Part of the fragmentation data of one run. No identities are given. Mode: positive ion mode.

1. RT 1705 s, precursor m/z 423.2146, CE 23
mz	90.0556	258.2330	333.8421	347.4251	423.2149
height	90	91	110	93	1000

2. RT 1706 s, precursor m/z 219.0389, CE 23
mz	54.9541	103.0403	138.9961	145.1273	149.0503	187.1331	202.0895	219.0384
height	139	177	156	146	154	160	300	1000

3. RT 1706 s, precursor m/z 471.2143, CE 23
mz	69.0309	108.0960	202.0894	228.9588	228.9712	245.0096	300.2315	306.7737	471.2159
height	288	308	549	403	446	310	299	296	1000

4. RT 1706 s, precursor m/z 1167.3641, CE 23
mz	122.9937	339.2104	528.6979	568.4258	669.5628	706.2676	1110.7200
height	812	859	786	803	1000	794	813

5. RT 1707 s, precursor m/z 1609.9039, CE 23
mz	346.6424	403.8690	426.2352	624.4077	639.6714	663.8221	1373.5166
height	873	862	890	972	865	955	1000

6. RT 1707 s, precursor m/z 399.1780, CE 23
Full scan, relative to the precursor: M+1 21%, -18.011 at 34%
mz	82.1015	99.9786	141.0107	141.0184	167.1518	196.0906	228.9654	257.7150	399.1777
height	18	17	24	20	23	19	29	18	1000

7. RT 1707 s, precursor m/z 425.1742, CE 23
mz	87.9384	103.0576	146.9077	147.9988	155.9535	173.2126	212.0777	253.7203	317.9460	383.9185	425.1754
height	340	320	344	250	321	308	324	314	282	293	1000

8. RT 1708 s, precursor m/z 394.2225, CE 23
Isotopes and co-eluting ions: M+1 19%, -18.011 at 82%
mz	88.9783	128.8742	206.0254	222.0408	228.9671
height	1000	572	609	570	673

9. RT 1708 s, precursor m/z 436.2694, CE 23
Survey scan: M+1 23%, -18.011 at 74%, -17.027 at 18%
mz	88.9782	202.0895	228.0562	330.1565	376.6996	402.7800
height	685	1000	569	501	505	513

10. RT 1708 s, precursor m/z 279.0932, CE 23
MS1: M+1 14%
mz	72.0308	83.9757	174.9284	202.8874	235.7309	279.0928
height	72	55	60	54	57	1000

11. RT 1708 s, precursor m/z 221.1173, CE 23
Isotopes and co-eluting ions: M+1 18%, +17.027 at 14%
mz	90.9769	172.9619	221.1173
height	249	72	1000

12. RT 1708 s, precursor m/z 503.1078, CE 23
mz	75.0264	133.8705	238.9463	241.7475	247.8066	281.0512	299.0622	359.0281	385.1383	393.0997	406.2619	415.0362	420.3232	440.0986
height	263	260	256	253	274	418	450	297	280	299	272	1000	248	264

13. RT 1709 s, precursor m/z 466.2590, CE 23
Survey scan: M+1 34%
mz	56.9094	72.9679	210.8057	214.0835	260.9653
height	866	1000	990	730	894

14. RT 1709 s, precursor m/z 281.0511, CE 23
mz	50.0519	101.9913	123.8765	143.0955	228.9647	231.2677	247.0507	268.7354	281.0519
height	657	600	603	609	811	602	737	729	1000

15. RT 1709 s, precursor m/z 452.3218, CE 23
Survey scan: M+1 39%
mz	64.8422	68.2988	83.5324	137.4482	164.5194	179.3040	228.9706	268.8090	311.9991	380.6062
height	877	678	701	832	797	703	1000	673	754	687

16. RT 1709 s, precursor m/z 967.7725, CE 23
mz	135.4414	169.6949	177.0220	248.6443	345.9591
height	815	887	858	919	1000

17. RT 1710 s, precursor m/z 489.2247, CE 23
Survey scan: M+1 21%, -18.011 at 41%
mz	108.9369	129.1661	147.1763	202.0895	271.8374	418.9980	486.1518	489.2251
height	62	67	62	120	62	94	63	1000

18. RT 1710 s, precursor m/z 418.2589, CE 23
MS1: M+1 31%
mz	88.9780	118.0704	141.8994	218.8282	322.2263	342.3017	353.6825
height	1000	692	684	641	739	792	745

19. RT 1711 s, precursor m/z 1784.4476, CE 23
mz	187.4120	202.6552	205.2273	228.9678	272.7350	299.5614	366.4148	377.9760	599.8004	747.6826	1022.5986	1066.4127	1084.5848	1527.1339
height	492	433	478	1000	462	480	421	551	507	541	529	487	462	495

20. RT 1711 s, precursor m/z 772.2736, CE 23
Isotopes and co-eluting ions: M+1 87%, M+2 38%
mz	107.9671	202.0894	223.1894	494.9094
height	713	1000	448	458

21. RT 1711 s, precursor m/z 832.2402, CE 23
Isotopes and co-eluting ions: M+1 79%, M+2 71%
mz	108.9527	129.9641	155.0405	164.7987	221.0850	239.0950	281.0520	291.0355	299.0621	307.1247	355.0696	359.0289	429.0911	697.7078
height	82	76	71	76	135	112	109	74	299	74	1000	97	87	88

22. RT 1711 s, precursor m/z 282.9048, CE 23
mz	56.9648	93.0379	218.9622	220.2526	248.1922
height	815	833	973	1000	878

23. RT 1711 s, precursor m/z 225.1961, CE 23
mz	80.8865	225.1965
height	116	1000

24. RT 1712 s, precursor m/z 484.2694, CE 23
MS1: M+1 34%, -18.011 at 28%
mz	67.0126	178.0779	264.0906	484.2747
height	586	669	626	1000

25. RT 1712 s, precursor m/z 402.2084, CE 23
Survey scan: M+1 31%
mz	55.9801	103.1125	202.0894	228.9638	376.8924	383.4553
height	519	605	1000	560	526	517

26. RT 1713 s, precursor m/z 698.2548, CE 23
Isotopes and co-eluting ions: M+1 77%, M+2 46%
mz	88.9781	292.0451	581.9019
height	1000	578	693

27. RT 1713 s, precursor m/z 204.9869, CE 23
mz	49.9215	75.0708	88.9781	152.1979	202.0894	204.9870
height	117	110	156	97	174	1000

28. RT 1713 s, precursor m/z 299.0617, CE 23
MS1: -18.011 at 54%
mz	83.0134	136.9521	203.0716	225.1274
height	637	812	718	1000

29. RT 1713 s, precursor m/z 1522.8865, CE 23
mz	165.4147	170.7551	180.3941	209.3424	277.3045	497.9818	984.8673	1138.6107	1430.6080
height	809	919	741	914	908	903	1000	827	954

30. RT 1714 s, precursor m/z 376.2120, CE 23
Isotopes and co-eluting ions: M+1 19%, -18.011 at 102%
mz	57.7149	57.7687	65.3701	69.1377	88.9783	130.6344	153.9122
height	657	705	715	799	1000	671	706

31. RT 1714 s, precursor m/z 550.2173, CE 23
mz	88.9784	140.9236	213.7740	228.9643	267.2253	298.0039	355.7821	435.2911	451.1448
height	287	260	286	1000	272	248	250	226	225

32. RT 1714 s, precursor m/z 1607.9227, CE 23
mz	202.0893	228.9622	333.0525	1517.8925
height	441	1000	246	265

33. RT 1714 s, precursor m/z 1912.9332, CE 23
mz	151.2613	151.5464	179.6328	202.0893	218.0145	233.9875	580.2269	775.4359
height	595	590	577	1000	699	578	639	681

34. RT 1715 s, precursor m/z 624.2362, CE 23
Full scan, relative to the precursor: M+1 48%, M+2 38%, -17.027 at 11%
mz	87.0313	101.0615	104.1051	118.9642	155.1717	158.0205	169.0302	228.9701	278.8533	292.7362	480.8315	618.9108
height	988	783	825	844	768	874	923	826	826	820	1000	873

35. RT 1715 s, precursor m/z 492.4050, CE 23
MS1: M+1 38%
mz	122.0463	228.9637	240.9984	248.1630	378.1465
height	802	899	1000	901	977

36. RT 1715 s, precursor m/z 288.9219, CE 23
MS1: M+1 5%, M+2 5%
mz	75.9978	90.9764	118.1089	161.9379	187.1772
height	1000	964	898	920	996

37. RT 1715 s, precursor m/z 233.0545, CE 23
mz	88.9783	122.1241	202.0895	233.0542
height	195	119	281	1000

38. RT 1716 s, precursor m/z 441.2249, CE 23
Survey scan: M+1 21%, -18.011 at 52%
mz	92.0720	428.3520	441.2245
height	35	40	1000

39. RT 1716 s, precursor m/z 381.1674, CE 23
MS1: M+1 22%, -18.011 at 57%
mz	86.9580	126.8620	160.0437	308.0022	381.1674
height	60	56	66	60	1000

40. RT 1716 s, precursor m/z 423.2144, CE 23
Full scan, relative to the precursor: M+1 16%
mz	52.9925	58.0241	63.9447	135.9671	198.9149	223.9424	336.6579	348.3376	423.2133
height	99	95	99	102	109	108	99	101	1000

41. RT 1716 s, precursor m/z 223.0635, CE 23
mz	120.0240	167.1317	223.0638
height	235	233	1000

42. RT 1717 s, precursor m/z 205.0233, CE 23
mz	53.9909	75.0670	153.0158	205.0232
height	92	95	92	1000

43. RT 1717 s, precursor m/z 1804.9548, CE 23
mz	225.9612	228.9696	708.0428	843.9575
height	423	1000	479	618

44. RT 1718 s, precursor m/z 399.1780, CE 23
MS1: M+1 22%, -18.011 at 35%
mz	116.0977	202.0775	308.1746	399.1776
height	22	120	18	1000

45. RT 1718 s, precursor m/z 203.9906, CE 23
mz	67.9956	202.0780	203.9907
height	153	931	1000

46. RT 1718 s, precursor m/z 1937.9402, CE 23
mz	176.6031	202.0781	227.3012	247.6293	321.7720	323.8061	459.3503	1174.6630	1412.7854
height	186	1000	177	196	200	171	203	203	202

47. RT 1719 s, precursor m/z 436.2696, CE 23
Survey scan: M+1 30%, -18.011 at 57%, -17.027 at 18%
mz	88.9783	99.9232	151.0932	158.8188	202.0775	344.8812
height	216	210	238	236	1000	218

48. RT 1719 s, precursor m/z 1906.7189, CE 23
mz	202.0779	203.0814	726.4694	776.1307	777.1105	983.9844	1205.7957	1393.0707
height	1000	197	208	191	198	235	195	228

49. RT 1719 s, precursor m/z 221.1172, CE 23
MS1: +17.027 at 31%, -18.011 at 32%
mz	87.0944	90.9768	138.1098	148.0648	157.1502	202.0773	221.1172
height	73	289	71	66	87	448	1000

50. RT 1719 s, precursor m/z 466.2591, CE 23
mz	72.6601	85.4949	94.8221	110.6021	128.4693	129.8060	143.3717	165.6498	171.6516	173.3340	202.0780	316.2575	327.6424
height	187	206	201	214	191	204	215	205	204	195	1000	200	196

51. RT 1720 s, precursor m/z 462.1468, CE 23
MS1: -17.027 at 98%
mz	69.0756	78.0839	176.1351	202.0779	247.2349	268.9859
height	140	119	143	1000	132	135

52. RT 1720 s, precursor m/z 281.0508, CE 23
mz	50.9057	56.9933	128.8502	185.2376	202.0771	228.9705	281.0514
height	247	224	216	220	1000	838	329

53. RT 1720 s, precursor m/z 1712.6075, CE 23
mz	182.3147	201.2007	202.0780	209.5020	225.1261	271.0401	324.5171	351.1702	560.5064	563.0717	611.3516	920.0827	999.9285	1457.4738	1664.8477
height	195	204	1000	206	203	255	203	222	226	214	211	224	246	266	284

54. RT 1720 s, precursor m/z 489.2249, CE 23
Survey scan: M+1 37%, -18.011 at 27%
mz	62.8911	77.9755	135.9896	278.3338	347.8586	489.2252
height	54	62	69	68	60	1000

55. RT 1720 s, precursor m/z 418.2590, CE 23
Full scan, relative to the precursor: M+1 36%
mz	73.0519	116.1374	228.9595	228.9756	348.3049
height	321	271	1000	568	375

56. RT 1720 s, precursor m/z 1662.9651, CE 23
mz	155.3088	228.9583	228.9735	258.2177	338.5462	410.8988	479.8397	1147.8929	1229.1886	1395.2876	1409.9393	1625.5995
height	433	988	1000	387	412	376	400	450	438	436	472	468

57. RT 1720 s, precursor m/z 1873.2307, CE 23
mz	158.5623	176.0620	176.4726	179.8765	186.8751	205.1068	221.4974	228.1735	255.0363	324.6470	380.7806	1027.1194
height	713	1000	724	952	687	852	750	712	678	698	795	939

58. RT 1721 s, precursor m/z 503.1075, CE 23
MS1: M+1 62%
mz	69.9111	114.8759	117.0316	149.0450	281.0511	299.0604	399.0050	415.0366
height	392	446	382	792	858	1000	436	821

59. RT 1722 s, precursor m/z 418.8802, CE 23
mz	127.9074	262.0923	322.1165	345.3368	367.9494	413.4052
height	893	903	992	991	1000	890

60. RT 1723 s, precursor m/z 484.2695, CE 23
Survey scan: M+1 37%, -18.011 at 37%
mz	62.0811	72.0717	187.7893	391.6710	484.2764
height	731	688	667	697	1000

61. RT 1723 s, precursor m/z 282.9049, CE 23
mz	78.9232	192.2030	213.1302	228.9618
height	1000	984	931	942

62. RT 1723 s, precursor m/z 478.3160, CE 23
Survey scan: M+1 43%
mz	89.9712	118.9599	178.9083	217.2304	236.1440	272.8675	431.4824
height	728	1000	732	755	917	812	749

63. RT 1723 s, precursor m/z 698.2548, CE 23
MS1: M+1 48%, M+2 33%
mz	80.9477	88.9782	102.8919	136.9385	161.0177	281.1561	500.5103	573.8935
height	813	1000	796	766	824	804	823	838

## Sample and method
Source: Homo sapiens
MS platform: Thermo Orbitrap Exploris 240
Sample: time: 72 hours post infection; treatment: mock infection; material: cultured fibroblast cells; strain: HFF-hTERT fibroblasts; infection status: Uninfected; chromatography: Reversed phase; Phenomenex Kinetex C18 (100 x 2.1mm,2.6um)
Data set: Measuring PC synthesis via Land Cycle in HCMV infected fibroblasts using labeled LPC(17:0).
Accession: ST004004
